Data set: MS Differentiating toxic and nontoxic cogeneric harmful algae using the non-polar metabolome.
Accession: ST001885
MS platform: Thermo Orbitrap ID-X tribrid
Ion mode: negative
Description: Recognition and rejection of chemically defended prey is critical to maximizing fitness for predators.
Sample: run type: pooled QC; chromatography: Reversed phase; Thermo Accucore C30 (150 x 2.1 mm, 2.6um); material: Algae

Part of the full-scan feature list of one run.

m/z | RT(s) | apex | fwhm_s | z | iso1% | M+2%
704.547 | 283 | 1.6e5 | 4 | 1 | 50 | -
656.506 | 283 | 1.5e5 | 3 | - | - | -
1251.289 | 283 | 1.5e5 | 4 | 1 | 82 | -
1338.101 | 283 | 1.4e5 | 3 | - | - | -
628.512 | 283 | 1.4e5 | 6 | - | - | -
754.563 | 283 | 1.3e5 | 4 | - | - | -
1168.952 | 283 | 1.2e5 | 4 | 1 | 106 | -
896.699 | 283 | 1.2e5 | 4 | - | - | -
600.453 | 284 | 7.0e5 | 6 | 1 | 27 | -
733.574 | 284 | 3.8e5 | 6 | 1 | 50 | -
1097.880 | 284 | 2.9e5 | 4 | 1 | 90 | 27
716.564 | 284 | 2.8e5 | 5 | 1 | 40 | -
675.520 | 284 | 2.7e5 | 6 | - | - | -
669.436 | 284 | 2.7e5 | 4 | 1 | 46 | -
1075.625 | 284 | 1.8e5 | 7 | 1 | 49 | -
1365.057 | 284 | 2.3e5 | 3 | 1 | 59 | 43
173.436 | 284 | 1.8e5 | 12 | - | - | -
937.611 | 284 | 1.6e5 | 5 | - | - | -
1043.561 | 284 | 1.3e5 | 3 | 1 | 86 | -
658.508 | 285 | 6.6e5 | 5 | 1 | 52 | 11
829.521 | 285 | 1.8e5 | 6 | - | - | -
646.472 | 285 | 1.6e5 | 5 | 1 | 49 | -
1391.073 | 285 | 1.2e5 | 2 | 1 | 65 | -
924.657 | 286 | 4.9e5 | 6 | 1 | 72 | 18
769.547 | 286 | 4.9e5 | 7 | 1 | 50 | 20
565.456 | 286 | 4.0e5 | 6 | 1 | 38 | -
795.563 | 286 | 2.5e5 | 6 | - | - | -
867.545 | 286 | 2.3e5 | 6 | 1 | 60 | -
686.477 | 286 | 1.7e5 | 5 | 1 | 52 | -
824.486 | 286 | 1.5e5 | 4 | - | - | -
1161.976 | 287 | 7.1e5 | 4 | 1 | 80 | 32
699.476 | 287 | 4.0e5 | 4 | 1 | 50 | -
855.537 | 287 | 3.5e5 | 7 | 1 | 60 | -
963.626 | 287 | 2.8e5 | 6 | 1 | 59 | -
514.460 | 287 | 2.4e5 | 7 | 1 | 36 | -
523.474 | 287 | 2.0e5 | 9 | 1 | 40 | -
789.529 | 287 | 1.9e5 | 4 | 1 | 44 | -
563.504 | 287 | 1.4e5 | 7 | - | - | -
676.484 | 288 | 7.2e5 | 5 | - | - | -
752.515 | 288 | 4.6e5 | 4 | - | - | -
